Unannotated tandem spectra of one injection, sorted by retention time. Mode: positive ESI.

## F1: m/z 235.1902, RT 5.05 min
86.0964   1.00
125.0310   0.36
176.9707   0.26
191.0567   0.32
217.1085   0.16

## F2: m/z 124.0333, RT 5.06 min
83.0642   0.97
84.0430   1.00

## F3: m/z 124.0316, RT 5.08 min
123.0548   0.12
123.0896   0.10
124.0381   0.30
124.0862   1.00

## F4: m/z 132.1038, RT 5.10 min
86.0968   0.43
113.9575   0.15
132.1033   1.00

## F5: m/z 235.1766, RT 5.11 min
86.0944   1.00
125.0330   0.72
126.0306   0.34
167.0697   0.49
167.9623   0.33
194.9784   0.28
195.8375   0.17
210.9503   0.34

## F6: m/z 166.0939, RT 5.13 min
84.9569   0.37
109.0317   0.13
124.0860   0.13
143.0076   0.18
143.9957   0.35
162.0101   0.25
166.0943   1.00

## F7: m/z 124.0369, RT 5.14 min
123.0563   0.10
123.0917   0.12
124.0380   0.59
124.0861   1.00

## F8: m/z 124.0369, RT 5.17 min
123.0924   0.17
124.0413   0.65
124.0877   1.00

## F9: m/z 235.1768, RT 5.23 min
126.1526   0.27
190.1648   0.74
194.9540   1.00
211.9635   0.50

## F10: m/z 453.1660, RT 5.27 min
323.2242   0.06
324.9729   0.09
331.2221   0.07
335.2021   0.03
341.2387   0.05
355.3238   0.07
367.9570   0.10
451.0675   0.08
451.3337   0.05
453.1692   1.00

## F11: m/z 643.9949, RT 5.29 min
179.0204   0.49
195.1010   0.12
226.1264   0.41
307.1525   0.50
390.7582   0.56
393.2883   0.28
437.1900   1.00
462.9987   0.16
501.9283   0.18
559.6914   0.44
574.1339   0.62
574.3593   0.33
587.0246   0.31
633.1781   0.22

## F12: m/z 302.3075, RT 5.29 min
88.0730   0.81
172.0274   0.75
172.9631   0.28
278.9867   0.87
284.2957   0.82
300.3229   1.00

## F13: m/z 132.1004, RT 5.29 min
86.0962   0.38
132.1003   1.00

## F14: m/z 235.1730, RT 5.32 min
125.0316   1.00
190.1219   0.84
192.8454   0.65
206.9858   0.82
210.9521   0.58
210.9977   0.24
218.0438   0.78

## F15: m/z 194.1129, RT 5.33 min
149.0567   0.17
167.0691   0.63
169.9470   0.26
171.0486   0.12
175.0367   0.14
194.1155   1.00

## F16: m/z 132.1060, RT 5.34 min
86.0921   1.00
86.4039   0.38

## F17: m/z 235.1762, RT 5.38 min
86.0958   1.00
87.0987   0.14
157.9925   0.29
194.9316   0.14
209.0587   0.26
212.9529   0.21

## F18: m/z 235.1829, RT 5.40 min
86.0943   0.10
92.0640   0.03
124.0371   0.12
175.1134   0.07
178.0564   0.06
191.0751   0.12
206.9775   0.06
235.1794   1.00

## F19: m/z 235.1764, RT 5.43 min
86.0951   0.67
87.0995   0.98
125.0340   1.00
177.0564   0.63
207.1396   0.65
207.2009   0.29
212.9503   0.48
228.9548   0.23
230.9584   0.60

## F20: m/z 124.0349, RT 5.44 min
84.9560   0.29
124.0368   1.00

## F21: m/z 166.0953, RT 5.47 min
84.9583   0.31
120.0777   0.19
162.0076   0.21
166.0953   1.00

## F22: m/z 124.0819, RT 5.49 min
123.0535   0.14
123.0936   0.04
124.0384   0.24
124.0872   1.00

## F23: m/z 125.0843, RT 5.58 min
82.0812   0.70
120.9799   1.00

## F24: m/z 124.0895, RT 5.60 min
84.0449   0.06
107.0604   0.07
124.0859   1.00

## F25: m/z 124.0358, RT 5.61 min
116.9701   0.09
117.9543   0.18
124.0391   1.00

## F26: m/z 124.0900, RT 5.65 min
123.0940   0.33
124.0367   0.37
124.0865   1.00

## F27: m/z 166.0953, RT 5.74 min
84.9575   0.22
106.0407   0.19
124.0914   0.05
125.0820   0.10
141.0252   0.16
143.9964   0.50
162.0060   0.24
166.0965   1.00

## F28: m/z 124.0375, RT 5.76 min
123.0862   0.11
124.0320   0.10
124.0862   1.00

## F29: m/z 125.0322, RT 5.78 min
84.9603   0.93
125.0336   1.00

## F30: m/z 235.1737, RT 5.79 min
86.0974   1.00
125.0323   0.28
140.9983   0.23
192.1283   0.19
229.9934   0.28

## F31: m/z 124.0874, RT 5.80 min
107.0579   0.07
124.0865   1.00

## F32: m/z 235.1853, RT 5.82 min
86.0969   1.00
125.0284   0.90
160.1075   0.22
201.0343   0.43
214.9940   0.64

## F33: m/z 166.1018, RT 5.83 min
106.0253   0.81
124.0879   0.84
143.9955   1.00
162.0004   0.66

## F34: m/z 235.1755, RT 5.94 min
86.1000   1.00
99.9882   0.37
125.0335   0.39
211.9549   0.58

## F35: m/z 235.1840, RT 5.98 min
86.0963   1.00
148.1718   0.26
210.9551   0.40

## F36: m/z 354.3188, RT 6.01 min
80.9485   0.19
97.0985   0.03
98.1058   0.15
99.0673   0.15
252.8819   0.12
263.2677   0.13
311.2848   0.11
313.2063   0.08
313.2862   0.23
329.2890   0.14
329.3308   0.14
331.3013   0.71
332.2941   0.15
333.3082   0.16
350.3190   0.21
354.3202   1.00

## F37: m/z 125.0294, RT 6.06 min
102.9752   1.00

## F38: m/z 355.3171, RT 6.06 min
125.0329   0.35
125.1329   0.42
147.0894   0.26
151.1471   0.34
295.1457   0.16
295.2139   0.24
295.2825   0.26
313.2105   0.35
313.2855   0.46
314.2945   0.06
316.9919   0.09
331.3010   1.00
332.3071   1.00
333.3116   0.62
353.2893   0.28
353.3398   0.22
355.3189   0.57

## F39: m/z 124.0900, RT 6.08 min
84.0534   1.00

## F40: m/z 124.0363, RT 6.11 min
123.0534   0.11
123.0916   0.09
124.0392   0.51
124.0870   1.00

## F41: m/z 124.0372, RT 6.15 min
123.0889   0.23
124.0398   0.20
124.0861   1.00
124.2299   0.04
124.4443   0.06

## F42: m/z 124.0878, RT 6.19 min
123.0905   0.12
124.0377   0.70
124.0855   1.00
124.1274   0.03
124.1418   0.04

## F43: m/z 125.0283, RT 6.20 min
84.9555   1.00

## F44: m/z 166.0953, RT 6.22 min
84.9610   0.14
124.0940   0.32
125.0726   0.26
150.0645   0.28
162.0008   0.12
166.0975   1.00

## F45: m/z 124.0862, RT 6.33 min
123.0493   0.08
124.0367   0.36
124.0857   1.00

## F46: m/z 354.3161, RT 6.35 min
80.9481   0.07
103.0754   0.16
142.1649   0.16
145.1081   0.16
147.0790   0.13
181.0757   0.11
195.1698   0.09
225.1815   0.12
235.9600   0.05
255.0105   0.17
286.8274   0.08
306.9471   0.17
310.1203   0.10
311.2734   0.09
313.2924   0.56
314.3056   0.16
318.9995   0.13
331.3011   1.00
332.3024   0.47
333.3082   0.19
334.6927   0.06
349.3003   0.11
354.3214   0.90

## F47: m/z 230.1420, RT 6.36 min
194.9867   0.36
230.1414   1.00

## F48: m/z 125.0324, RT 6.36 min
107.0556   1.00
125.0357   0.91

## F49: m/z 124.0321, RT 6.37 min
123.0912   0.04
124.0345   0.41
124.0858   1.00

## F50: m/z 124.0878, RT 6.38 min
123.0890   0.06
124.0366   0.28
124.0847   1.00

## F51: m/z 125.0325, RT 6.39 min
107.0575   0.31
125.0312   1.00

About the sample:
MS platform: maXis
Run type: blank
Title: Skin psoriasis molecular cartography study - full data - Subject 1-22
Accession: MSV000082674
